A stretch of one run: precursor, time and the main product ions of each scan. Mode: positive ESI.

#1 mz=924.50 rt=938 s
[
• 922.533 [84]
• 919.925 [89]
• 915.487 [76]
• 913.262 [66]
• 912.452 [89]
• 911.445 [79]
• 910.539 [100]
• 909.343 [84]
• 908.752 [71]
• 908.375 [86]
• 907.710 [68]
• 906.413 [66]
• 905.492 [76]
• 903.360 [73]
• 901.928 [87]
• 901.461 [78]
• 506.275 [79]
• 416.216 [62]
]

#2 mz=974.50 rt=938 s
[
• 971.407 [100]
• 969.271 [52]
• 968.416 [64]
• 967.613 [56]
• 966.566 [56]
• 965.539 [68]
• 962.507 [55]
• 960.568 [64]
• 958.101 [52]
• 957.954 [54]
• 954.486 [57]
• 952.467 [55]
• 941.431 [51]
• 915.483 [56]
• 678.147 [55]
• 506.261 [72]
• 416.210 [53]
• 120.079 [56]
]

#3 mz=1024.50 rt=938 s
[
• 1021.885 [52]
• 1021.480 [59]
• 1020.517 [47]
• 1020.423 [66]
• 1019.857 [52]
• 1019.055 [47]
• 1013.661 [51]
• 1008.440 [75]
• 1006.540 [64]
• 1005.557 [67]
• 1005.223 [45]
• 1004.699 [60]
• 1001.583 [62]
• 1000.510 [58]
• 996.398 [46]
• 694.141 [49]
• 464.264 [50]
• 416.210 [100]
]

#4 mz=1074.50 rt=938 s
[
• 1072.360 [85]
• 1072.031 [60]
• 1071.490 [64]
• 1069.735 [64]
• 1067.498 [62]
• 1067.129 [57]
• 1066.184 [62]
• 1065.619 [73]
• 1061.705 [80]
• 1061.588 [62]
• 1055.477 [57]
• 1055.318 [64]
• 1054.601 [64]
• 1053.615 [64]
• 1043.565 [57]
• 694.128 [56]
• 416.220 [100]
• 288.154 [62]
]

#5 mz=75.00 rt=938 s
[
• 72.081 [4]
• 70.063 [8]
• 69.045 [20]
• 65.041 [3]
• 61.038 [17]
• 60.080 [6]
• 60.049 [6]
• 59.050 [100]
• 58.071 [2]
• 58.024 [4]
• 53.039 [3]
• 53.002 [13]
]

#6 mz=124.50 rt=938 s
[
• 122.096 [10]
• 121.055 [6]
• 121.030 [10]
• 120.081 [9]
• 118.088 [100]
• 117.060 [9]
• 114.094 [8]
• 108.081 [12]
• 103.052 [8]
• 83.055 [9]
• 77.039 [11]
• 73.066 [16]
• 72.081 [18]
• 65.038 [15]
• 59.073 [13]
• 59.050 [28]
• 58.066 [60]
• 55.018 [8]
]

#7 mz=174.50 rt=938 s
[
• 163.124 [22]
• 163.039 [22]
• 162.112 [23]
• 159.158 [17]
• 158.154 [100]
• 155.050 [13]
• 150.027 [20]
• 149.024 [59]
• 135.109 [16]
• 135.044 [28]
• 134.069 [17]
• 131.084 [26]
• 118.090 [14]
• 115.055 [13]
• 112.894 [13]
• 102.092 [15]
• 93.070 [14]
• 73.064 [17]
]

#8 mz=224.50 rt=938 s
[
• 220.181 [11]
• 219.172 [11]
• 217.109 [10]
• 214.251 [35]
• 211.133 [42]
• 207.166 [10]
• 205.158 [38]
• 175.146 [11]
• 165.056 [18]
• 159.064 [19]
• 152.115 [14]
• 151.110 [100]
• 149.021 [49]
• 145.099 [9]
• 133.100 [9]
• 122.072 [14]
• 95.084 [10]
• 91.052 [9]
]

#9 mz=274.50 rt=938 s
[
• 270.279 [3]
• 268.263 [5]
• 265.178 [3]
• 257.304 [7]
• 256.300 [41]
• 255.176 [3]
• 205.087 [7]
• 201.045 [4]
• 150.025 [12]
• 149.022 [100]
• 147.116 [3]
• 133.098 [4]
• 131.083 [3]
• 121.026 [4]
• 95.085 [3]
• 81.068 [4]
• 67.055 [3]
• 57.070 [5]
]

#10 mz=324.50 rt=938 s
[
• 317.119 [5]
• 314.340 [18]
• 312.324 [14]
• 308.253 [11]
• 307.247 [46]
• 298.238 [6]
• 297.240 [19]
• 295.226 [15]
• 280.233 [25]
• 279.231 [100]
• 277.215 [10]
• 269.129 [7]
• 261.217 [9]
• 185.116 [6]
• 173.150 [17]
• 133.098 [6]
• 115.109 [9]
• 59.048 [17]
]

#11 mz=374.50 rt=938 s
[
• 371.297 [22]
• 370.297 [66]
• 365.167 [8]
• 359.297 [29]
• 358.295 [100]
• 358.237 [9]
• 355.209 [15]
• 354.214 [28]
• 353.208 [88]
• 351.191 [19]
• 302.188 [12]
• 299.218 [13]
• 293.191 [10]
• 268.269 [11]
• 209.132 [8]
• 149.023 [13]
• 105.071 [9]
• 85.029 [26]
]

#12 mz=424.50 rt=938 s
[
• 422.243 [14]
• 421.247 [14]
• 419.216 [16]
• 417.213 [17]
• 416.213 [25]
• 415.222 [36]
• 414.295 [13]
• 414.215 [100]
• 413.307 [12]
• 412.304 [13]
• 411.319 [12]
• 409.296 [11]
• 409.178 [34]
• 408.294 [15]
• 407.289 [19]
• 387.188 [14]
• 376.256 [18]
• 257.074 [48]
]

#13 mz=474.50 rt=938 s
[
• 470.308 [10]
• 469.312 [34]
• 468.309 [100]
• 467.141 [9]
• 466.286 [14]
• 465.285 [32]
• 464.285 [74]
• 453.175 [8]
• 450.301 [16]
• 447.309 [9]
• 445.124 [9]
• 430.304 [20]
• 429.301 [56]
• 341.018 [9]
• 339.268 [10]
• 283.264 [12]
• 184.073 [47]
• 104.107 [11]
]

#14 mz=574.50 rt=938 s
[
• 569.197 [4]
• 567.156 [5]
• 564.353 [4]
• 563.329 [4]
• 561.320 [5]
• 559.309 [4]
• 558.199 [3]
• 518.334 [4]
• 517.329 [13]
• 501.310 [4]
• 500.306 [14]
• 499.318 [5]
• 483.294 [7]
• 482.294 [23]
• 466.284 [11]
• 465.289 [33]
• 464.283 [100]
• 339.270 [6]
]

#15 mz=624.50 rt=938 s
[
• 622.151 [36]
• 618.222 [47]
• 617.319 [24]
• 616.462 [23]
• 616.169 [46]
• 612.181 [28]
• 611.188 [41]
• 610.185 [69]
• 603.322 [44]
• 601.312 [33]
• 538.260 [71]
• 522.253 [23]
• 521.253 [27]
• 520.250 [100]
• 504.279 [23]
• 502.240 [44]
• 355.072 [43]
• 299.143 [34]
]

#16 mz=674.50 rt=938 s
[
• 664.154 [26]
• 660.273 [31]
• 659.274 [67]
• 657.342 [30]
• 654.384 [32]
• 652.351 [31]
• 576.211 [51]
• 560.203 [31]
• 559.217 [37]
• 558.202 [100]
• 542.235 [40]
• 463.284 [27]
• 459.352 [33]
• 443.322 [38]
• 441.336 [27]
• 429.090 [21]
• 341.019 [22]
• 337.232 [38]
]

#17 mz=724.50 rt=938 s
[
• 720.379 [61]
• 717.198 [57]
• 716.384 [51]
• 715.237 [55]
• 714.302 [55]
• 713.294 [100]
• 710.432 [68]
• 709.383 [55]
• 707.409 [47]
• 705.352 [59]
• 703.391 [55]
• 701.348 [75]
• 701.226 [61]
• 697.218 [55]
• 683.332 [53]
• 595.379 [57]
• 594.179 [47]
• 184.072 [49]
]

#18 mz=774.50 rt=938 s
[
• 772.458 [17]
• 772.281 [19]
• 770.316 [20]
• 769.308 [80]
• 768.505 [16]
• 768.391 [15]
• 765.365 [41]
• 764.354 [100]
• 763.407 [71]
• 760.231 [22]
• 759.414 [16]
• 759.227 [34]
• 758.238 [30]
• 754.073 [18]
• 752.087 [22]
• 729.309 [44]
• 694.117 [17]
• 604.438 [32]
]

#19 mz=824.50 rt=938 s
[
• 822.481 [20]
• 820.440 [33]
• 819.431 [45]
• 818.422 [100]
• 814.461 [20]
• 813.385 [30]
• 812.510 [21]
• 809.375 [23]
• 809.291 [19]
• 806.575 [29]
• 803.440 [25]
• 803.347 [29]
• 802.459 [25]
• 801.350 [19]
• 694.132 [26]
• 680.144 [22]
• 506.270 [28]
• 416.201 [18]
]

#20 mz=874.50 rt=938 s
[
• 869.991 [67]
• 867.993 [95]
• 867.207 [64]
• 866.498 [86]
• 862.471 [78]
• 860.447 [67]
• 859.423 [100]
• 858.438 [71]
• 858.139 [64]
• 857.400 [95]
• 855.273 [66]
• 852.440 [88]
• 852.203 [76]
• 851.803 [67]
• 851.401 [64]
• 583.224 [90]
• 569.208 [77]
• 506.278 [62]
]

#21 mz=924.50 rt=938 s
[
• 922.508 [61]
• 922.386 [67]
• 922.200 [63]
• 920.593 [92]
• 920.304 [100]
• 919.773 [56]
• 914.970 [65]
• 913.264 [50]
• 909.478 [52]
• 909.270 [50]
• 908.310 [50]
• 905.936 [54]
• 903.214 [52]
• 902.719 [52]
• 902.570 [60]
• 901.986 [56]
• 506.259 [52]
• 464.280 [53]
]

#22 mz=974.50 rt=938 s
[
• 972.365 [68]
• 967.779 [54]
• 966.547 [59]
• 965.634 [72]
• 964.616 [79]
• 963.568 [83]
• 962.963 [56]
• 961.438 [61]
• 960.511 [88]
• 959.886 [81]
• 956.520 [68]
• 888.217 [59]
• 703.338 [54]
• 696.117 [61]
• 694.130 [69]
• 506.267 [100]
• 464.281 [63]
• 416.219 [94]
]

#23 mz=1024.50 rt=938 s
[
• 1021.636 [49]
• 1020.196 [54]
• 1017.655 [70]
• 1013.582 [77]
• 1013.390 [59]
• 1012.421 [50]
• 1010.537 [61]
• 1009.272 [50]
• 1008.525 [64]
• 1007.538 [46]
• 1007.244 [53]
• 1006.847 [66]
• 1006.680 [100]
• 1006.241 [57]
• 1000.658 [46]
• 1000.595 [48]
• 506.269 [48]
• 416.213 [89]
]

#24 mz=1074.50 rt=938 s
[
• 1070.680 [42]
• 1069.824 [49]
• 1066.631 [78]
• 1065.542 [100]
• 1065.068 [45]
• 1061.278 [48]
• 1060.885 [43]
• 1059.637 [37]
• 1059.442 [39]
• 1057.597 [48]
• 1056.399 [47]
• 1052.538 [38]
• 1051.526 [70]
• 1050.816 [39]
• 1050.747 [48]
• 520.252 [44]
• 464.275 [42]
• 416.217 [65]
]

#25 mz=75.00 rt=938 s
[
• 72.082 [3]
• 72.042 [2]
• 70.063 [3]
• 69.043 [21]
• 68.053 [3]
• 65.039 [4]
• 61.036 [15]
• 60.079 [12]
• 60.055 [4]
• 59.048 [100]
• 58.065 [7]
• 55.052 [3]
• 53.038 [7]
• 53.001 [11]
• 51.023 [2]
]

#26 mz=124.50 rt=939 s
[
• 121.027 [21]
• 118.085 [100]
• 114.090 [13]
• 109.007 [13]
• 108.078 [13]
• 106.062 [9]
• 100.074 [11]
• 93.057 [13]
• 91.053 [23]
• 79.052 [13]
• 77.036 [15]
• 73.064 [12]
• 72.078 [20]
• 65.038 [31]
• 59.070 [31]
• 59.048 [36]
• 58.064 [73]
• 55.051 [10]
]

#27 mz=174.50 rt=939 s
[
• 172.104 [21]
• 162.114 [26]
• 159.072 [19]
• 158.154 [100]
• 153.077 [20]
• 151.116 [26]
• 149.022 [66]
• 145.077 [27]
• 135.043 [60]
• 130.061 [19]
• 115.052 [19]
• 95.084 [19]
• 93.065 [27]
• 91.053 [17]
• 84.957 [23]
• 77.037 [18]
• 73.065 [28]
• 57.070 [22]
]

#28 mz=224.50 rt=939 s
[
• 220.183 [10]
• 214.251 [24]
• 214.092 [9]
• 211.131 [27]
• 206.162 [9]
• 205.157 [33]
• 165.125 [9]
• 165.055 [11]
• 159.064 [9]
• 155.140 [8]
• 152.115 [11]
• 151.110 [100]
• 149.022 [36]
• 145.100 [10]
• 122.070 [12]
• 93.067 [9]
• 91.052 [9]
• 77.037 [8]
]

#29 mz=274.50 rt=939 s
[
• 270.278 [3]
• 268.265 [3]
• 265.181 [3]
• 257.304 [5]
• 256.300 [34]
• 256.229 [3]
• 205.089 [5]
• 201.047 [3]
• 159.117 [2]
• 150.028 [12]
• 149.135 [2]
• 149.023 [100]
• 133.100 [3]
• 131.083 [3]
• 121.028 [3]
• 95.086 [3]
• 81.070 [3]
• 57.070 [3]
]

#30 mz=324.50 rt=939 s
[
• 317.119 [9]
• 315.349 [9]
• 314.344 [20]
• 312.327 [25]
• 308.257 [12]
• 307.249 [50]
• 298.249 [7]
• 297.246 [15]
• 295.229 [19]
• 293.217 [7]
• 280.236 [21]
• 279.234 [100]
• 277.220 [12]
• 173.154 [19]
• 155.034 [7]
• 133.102 [7]
• 115.110 [7]
• 59.049 [21]
]

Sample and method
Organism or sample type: Homo sapiens
Instrument: TripleTOF 5600+
Clinical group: NASH with hepatocellular carcinoma
Material: serum
Method: SWATH positive mode
Project: Metabolomics and Lipidomics Screening Reveal Reprogrammed Signaling Pathways toward Cancer Development in Non-Alcoholic Steatohepatitis
